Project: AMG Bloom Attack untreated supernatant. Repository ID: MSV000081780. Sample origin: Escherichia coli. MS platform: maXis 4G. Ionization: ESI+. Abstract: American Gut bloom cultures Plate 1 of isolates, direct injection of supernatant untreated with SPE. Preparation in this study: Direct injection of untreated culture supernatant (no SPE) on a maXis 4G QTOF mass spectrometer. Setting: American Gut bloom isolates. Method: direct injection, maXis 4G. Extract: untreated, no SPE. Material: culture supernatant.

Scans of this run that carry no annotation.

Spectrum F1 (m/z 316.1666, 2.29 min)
1. 86.0969 , 5
2. 104.0530 , 14
3. 112.0872 , 15
4. 115.0866 , 4
5. 140.0813 , 4
6. 141.1018 , 7
7. 153.0657 , 4
8. 155.1183 , 2
9. 157.1089 , 5
10. 175.1198 , 2
11. 183.1250 , 19
12. 183.1497 , 6
13. 184.1265 , 2
14. 185.0936 , 4
15. 188.0950 , 20
16. 195.0763 , 7
17. 200.1522 , 25
18. 201.1244 , 8
19. 202.0919 , 6
20. 213.0879 , 14
21. 227.1163 , 10
22. 229.1555 , 38
23. 230.1592 , 4
24. 255.1102 , 10
25. 272.1365 , 100
26. 273.1378 , 11
27. 292.1643 , 3
28. 298.1516 , 3

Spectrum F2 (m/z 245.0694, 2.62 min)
1. 86.0758 , 2
2. 93.0462 , 1
3. 98.0361 , 11
4. 99.0384 , 1
5. 120.0513 , 54
6. 121.0539 , 6
7. 125.0389 , 1
8. 126.0494 , 2
9. 131.0184 , 2
10. 137.0372 , 2
11. 153.0274 , 3
12. 154.0361 , 31
13. 155.0389 , 2
14. 172.0716 , 5
15. 217.0801 , 6
16. 218.0839 , 2
17. 245.0691 , 100

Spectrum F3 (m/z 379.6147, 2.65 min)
1. 84.0237 , 17
2. 102.0297 , 50
3. 118.0570 , 100
4. 120.0510 , 32
5. 141.0678 , 15
6. 143.0824 , 60
7. 169.0559 , 12
8. 169.0908 , 6
9. 171.0707 , 48
10. 183.0684 , 15
11. 194.0764 , 11
12. 199.0583 , 29
13. 217.0803 , 85
14. 218.0838 , 10
15. 227.0474 , 70
16. 228.0493 , 8
17. 229.0618 , 37
18. 229.0982 , 7
19. 245.0678 , 81
20. 246.0710 , 13
21. 247.0679 , 9
22. 268.1002 , 56
23. 316.0894 , 11
24. 326.0918 , 17
25. 342.0977 , 7
26. 344.0982 , 82
27. 345.0995 , 12
28. 374.0805 , 8

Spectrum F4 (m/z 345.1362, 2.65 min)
1. 83.0385 , 4
2. 86.0752 , 30
3. 93.0213 , 3
4. 95.0382 , 3
5. 110.0442 , 100
6. 111.0464 , 7
7. 116.0421 , 41
8. 138.0315 , 6
9. 166.0212 , 10
10. 178.0902 , 33
11. 179.0923 , 3
12. 183.1042 , 9
13. 206.0797 , 3
14. 211.0920 , 5
15. 217.0959 , 9
16. 223.1006 , 57
17. 224.1048 , 6
18. 229.0987 , 78
19. 230.1021 , 10
20. 231.0959 , 2
21. 234.0667 , 8
22. 251.0891 , 89
23. 252.0925 , 12
24. 261.0690 , 3
25. 279.0772 , 3
26. 319.1327 , 4
27. 324.1471 , 2
28. 330.1111 , 3

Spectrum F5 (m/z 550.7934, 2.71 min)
1. 116.0711 , 2
2. 120.0807 , 4
3. 127.0869 , 5
4. 133.0615 , 4
5. 136.0760 , 28
6. 137.0784 , 3
7. 155.0820 , 17
8. 183.1498 , 9
9. 213.0877 , 8
10. 217.1341 , 12
11. 230.1146 , 100
12. 231.1180 , 10
13. 235.1453 , 15
14. 236.1484 , 3
15. 240.1700 , 3
16. 245.1290 , 10
17. 252.1364 , 4
18. 263.1392 , 8
19. 337.2239 , 11
20. 338.2260 , 2
21. 360.1934 , 3
22. 365.2197 , 18
23. 366.2230 , 3
24. 399.2052 , 4

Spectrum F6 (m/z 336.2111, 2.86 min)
1. 86.0961 , 47
2. 98.0594 , 8
3. 99.0630 , 4
4. 103.0519 , 5
5. 107.0504 , 5
6. 120.0795 , 100
7. 121.0850 , 11
8. 126.0549 , 20
9. 132.1010 , 32
10. 167.1203 , 8
11. 168.0523 , 8
12. 169.1331 , 6
13. 171.1496 , 48
14. 173.1585 , 4
15. 183.1321 , 45
16. 195.1117 , 12
17. 197.1287 , 13
18. 199.1432 , 12
19. 206.1320 , 4
20. 217.1297 , 5
21. 218.0830 , 4
22. 221.1278 , 4
23. 234.1240 , 41
24. 279.1754 , 14
25. 280.1740 , 4
26. 294.1866 , 5
27. 296.1949 , 11
28. 314.1823 , 6

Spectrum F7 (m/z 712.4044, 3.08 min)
1. 86.0952 , 4
2. 132.0556 , 4
3. 160.0504 , 14
4. 178.0616 , 9
5. 183.1481 , 3
6. 186.0661 , 15
7. 200.1184 , 4
8. 211.1433 , 4
9. 217.1313 , 4
10. 228.1136 , 30
11. 229.1172 , 3
12. 229.1560 , 5
13. 244.1305 , 4
14. 245.1217 , 3
15. 246.1249 , 9
16. 274.1194 , 100
17. 275.1233 , 17
18. 279.1706 , 3
19. 326.2098 , 7
20. 344.1838 , 3
21. 359.2122 , 17
22. 360.2040 , 5
23. 376.2227 , 3
24. 387.2031 , 87
25. 388.2066 , 20
26. 473.2765 , 20
27. 474.2788 , 3
28. 712.3991 , 13

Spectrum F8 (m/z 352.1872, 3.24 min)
1. 84.0387 , 3
2. 86.0968 , 5
3. 96.0794 , 2
4. 105.0706 , 2
5. 116.0726 , 9
6. 123.0552 , 13
7. 124.0549 , 2
8. 137.1089 , 6
9. 150.0795 , 2
10. 151.0866 , 3
11. 161.0702 , 2
12. 165.0980 , 2
13. 179.0833 , 3
14. 179.1189 , 65
15. 180.1208 , 5
16. 194.1204 , 6
17. 195.1183 , 3
18. 207.1161 , 6
19. 208.1173 , 3
20. 221.1700 , 2
21. 222.1245 , 3
22. 235.1091 , 100
23. 236.1136 , 11
24. 279.2027 , 2
25. 294.1521 , 2
26. 314.0348 , 2
27. 350.2031 , 4
28. 352.1882 , 59

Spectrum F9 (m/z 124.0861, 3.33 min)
1. 84.0428 , 4
2. 106.0726 , 4
3. 108.0822 , 5
4. 112.0298 , 4
5. 124.0874 , 100

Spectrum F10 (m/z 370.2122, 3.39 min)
1. 86.0687 , 2
2. 86.0956 , 12
3. 88.0766 , 2
4. 115.0478 , 2
5. 123.0634 , 2
6. 132.1004 , 5
7. 160.0474 , 10
8. 178.0619 , 46
9. 179.0650 , 3
10. 183.1500 , 11
11. 188.0466 , 10
12. 198.9875 , 2
13. 206.0578 , 48
14. 207.0548 , 4
15. 211.1471 , 11
16. 216.0943 , 3
17. 229.1548 , 47
18. 230.1584 , 10
19. 231.0822 , 2
20. 234.2086 , 3
21. 242.1442 , 6
22. 246.1441 , 2
23. 255.1260 , 4
24. 273.1358 , 100
25. 274.1369 , 11
26. 301.1305 , 62
27. 302.1345 , 10
28. 303.1301 , 4

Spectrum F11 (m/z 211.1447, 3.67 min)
1. 85.0327 , 4
2. 86.0955 , 14
3. 90.8966 , 3
4. 114.0611 , 4
5. 114.0909 , 7
6. 123.0832 , 3
7. 128.0656 , 5
8. 135.0558 , 3
9. 140.0664 , 4
10. 143.9933 , 5
11. 150.9962 , 4
12. 154.0774 , 5
13. 166.0625 , 3
14. 169.0745 , 12
15. 183.0948 , 5
16. 183.1322 , 5
17. 183.1546 , 7
18. 186.9628 , 5
19. 193.0811 , 3
20. 195.1081 , 4
21. 197.1190 , 3
22. 211.1462 , 100

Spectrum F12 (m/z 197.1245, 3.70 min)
1. 84.0650 , 5
2. 93.0688 , 3
3. 94.0648 , 6
4. 98.0595 , 4
5. 100.0749 , 4
6. 109.1060 , 5
7. 112.1124 , 4
8. 124.1109 , 6
9. 137.0716 , 3
10. 137.0967 , 3
11. 140.0494 , 12
12. 149.1297 , 3
13. 154.0778 , 8
14. 155.9784 , 4
15. 156.0791 , 5
16. 169.1169 , 6
17. 169.1357 , 7
18. 173.0630 , 4
19. 197.1262 , 100

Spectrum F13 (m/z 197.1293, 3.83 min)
1. 83.0834 , 2
2. 95.0571 , 3
3. 95.0807 , 3
4. 98.0608 , 6
5. 99.0579 , 3
6. 100.0772 , 3
7. 112.1107 , 4
8. 115.0067 , 2
9. 124.1105 , 3
10. 127.0590 , 2
11. 137.0682 , 2
12. 143.9961 , 2
13. 154.0854 , 3
14. 155.0471 , 2
15. 155.0832 , 4
16. 156.0786 , 3
17. 169.0018 , 3
18. 169.1317 , 6
19. 169.1577 , 12
20. 170.1377 , 2
21. 170.1568 , 5
22. 170.9181 , 3
23. 173.0616 , 4
24. 176.0306 , 3
25. 180.1050 , 5
26. 181.0825 , 3
27. 192.9613 , 2
28. 197.1306 , 100

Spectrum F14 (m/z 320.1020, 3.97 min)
1. 97.9877 , 8
2. 130.0628 , 7
3. 140.0421 , 8
4. 144.0475 , 8
5. 159.0826 , 4
6. 160.1117 , 6
7. 172.9491 , 8
8. 186.8265 , 7
9. 188.0943 , 8
10. 198.1052 , 15
11. 200.0633 , 7
12. 202.0106 , 20
13. 237.1012 , 9
14. 252.1147 , 100
15. 252.9626 , 6
16. 253.1129 , 11
17. 254.1090 , 16
18. 255.1177 , 8
19. 257.0626 , 7
20. 261.1208 , 7
21. 272.0979 , 8
22. 273.0142 , 10
23. 281.9792 , 7
24. 292.0851 , 5
25. 299.1162 , 7
26. 315.0912 , 4
27. 317.1035 , 12

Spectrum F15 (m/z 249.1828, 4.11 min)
1. 124.0857 , 12
2. 136.0845 , 10
3. 138.1272 , 9
4. 146.0288 , 17
5. 164.9230 , 10
6. 169.0506 , 14
7. 180.0629 , 12
8. 183.0062 , 11
9. 217.0226 , 11
10. 249.1842 , 100

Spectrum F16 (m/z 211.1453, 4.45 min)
1. 82.0616 , 5
2. 86.0974 , 24
3. 98.0599 , 10
4. 114.0909 , 9
5. 122.0857 , 10
6. 138.1463 , 4
7. 155.0763 , 3
8. 155.1528 , 8
9. 168.0089 , 8
10. 189.0853 , 9
11. 189.9934 , 7
12. 195.1172 , 6
13. 198.8688 , 9
14. 211.1464 , 100

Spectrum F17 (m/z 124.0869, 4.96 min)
1. 106.0748 , 12
2. 124.0875 , 100

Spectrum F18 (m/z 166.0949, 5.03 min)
1. 82.9449 , 10
2. 84.0437 , 6
3. 84.9452 , 7
4. 84.9612 , 9
5. 91.0449 , 5
6. 95.0462 , 6
7. 102.9686 , 18
8. 111.1053 , 8
9. 120.0781 , 53
10. 124.0522 , 7
11. 124.0871 , 78
12. 125.0839 , 8
13. 139.0835 , 7
14. 139.1255 , 10
15. 143.9963 , 5
16. 144.0214 , 4
17. 147.0959 , 5
18. 148.0375 , 9
19. 149.0132 , 5
20. 162.0052 , 4
21. 166.0954 , 100

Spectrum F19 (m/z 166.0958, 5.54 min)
1. 84.9507 , 5
2. 102.9694 , 4
3. 103.0510 , 4
4. 120.0820 , 100
5. 121.0864 , 5
6. 123.0889 , 5
7. 124.0867 , 57
8. 125.0757 , 12
9. 131.0553 , 4
10. 139.0847 , 6
11. 139.1249 , 5
12. 143.9977 , 6
13. 147.0923 , 6
14. 149.0622 , 7
15. 149.1231 , 7
16. 166.0930 , 44

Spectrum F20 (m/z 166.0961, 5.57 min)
1. 81.0420 , 11
2. 84.0495 , 10
3. 84.9626 , 12
4. 103.0512 , 6
5. 109.0877 , 13
6. 115.0275 , 9
7. 120.0597 , 14
8. 120.0819 , 74
9. 121.0808 , 22
10. 123.0523 , 7
11. 124.0892 , 95
12. 125.0764 , 10
13. 125.9870 , 5
14. 127.0673 , 7
15. 135.0881 , 9
16. 136.0902 , 11
17. 136.9704 , 5
18. 138.0246 , 9
19. 148.0852 , 9
20. 149.0767 , 13
21. 162.0090 , 21
22. 166.0966 , 100

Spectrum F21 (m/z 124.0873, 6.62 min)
1. 83.0591 , 12
2. 124.0871 , 100

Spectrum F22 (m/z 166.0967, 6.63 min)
1. 80.9526 , 11
2. 84.0247 , 4
3. 84.9585 , 10
4. 107.9671 , 6
5. 108.0460 , 6
6. 120.0805 , 45
7. 121.0612 , 4
8. 121.0854 , 9
9. 124.0875 , 98
10. 125.0712 , 5
11. 125.0900 , 18
12. 126.0562 , 8
13. 137.0937 , 5
14. 139.0846 , 7
15. 148.0885 , 30
16. 149.0936 , 4
17. 166.0969 , 100

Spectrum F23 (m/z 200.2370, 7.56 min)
1. 80.9368 , 61
2. 84.0547 , 82
3. 85.0968 , 79
4. 98.0304 , 100
5. 126.1282 , 94
6. 127.0860 , 61
7. 140.9475 , 45
8. 155.9746 , 67
9. 160.0535 , 76
10. 170.0830 , 51

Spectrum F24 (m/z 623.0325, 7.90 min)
1. 182.9698 , 24
2. 212.9173 , 14
3. 228.9134 , 18
4. 243.9436 , 25
5. 245.9404 , 48
6. 246.9230 , 40
7. 247.9362 , 32
8. 248.9135 , 18
9. 254.9256 , 17
10. 267.9410 , 16
11. 274.9358 , 18
12. 285.9592 , 14
13. 287.9512 , 22
14. 289.9428 , 27
15. 290.9243 , 24
16. 311.9506 , 20
17. 331.9544 , 31
18. 351.9657 , 28
19. 393.9776 , 27
20. 395.9643 , 14
21. 415.9712 , 22
22. 455.9910 , 26
23. 457.9864 , 14
24. 475.9921 , 43
25. 477.9917 , 32
26. 540.0084 , 66
27. 558.0162 , 33
28. 623.0313 , 100

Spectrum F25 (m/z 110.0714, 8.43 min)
1. 83.0255 , 5
2. 110.0722 , 100

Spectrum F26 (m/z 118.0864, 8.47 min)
1. 76.9350 , 10
2. 118.0874 , 100

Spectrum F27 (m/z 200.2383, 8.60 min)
1. 81.0693 , 8
2. 153.9529 , 9
3. 158.9626 , 6
4. 174.0951 , 9
5. 200.2395 , 100

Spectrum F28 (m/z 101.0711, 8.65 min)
1. 100.0747 , 21
2. 101.0403 , 17
3. 101.0692 , 100

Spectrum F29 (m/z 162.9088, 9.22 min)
1. 115.9635 , 16
2. 122.0760 , 20
3. 124.0802 , 15
4. 124.0901 , 26
5. 133.9573 , 35
6. 148.0885 , 100
7. 162.9086 , 20

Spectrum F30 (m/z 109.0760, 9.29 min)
1. 106.0162 , 7
2. 109.0764 , 100
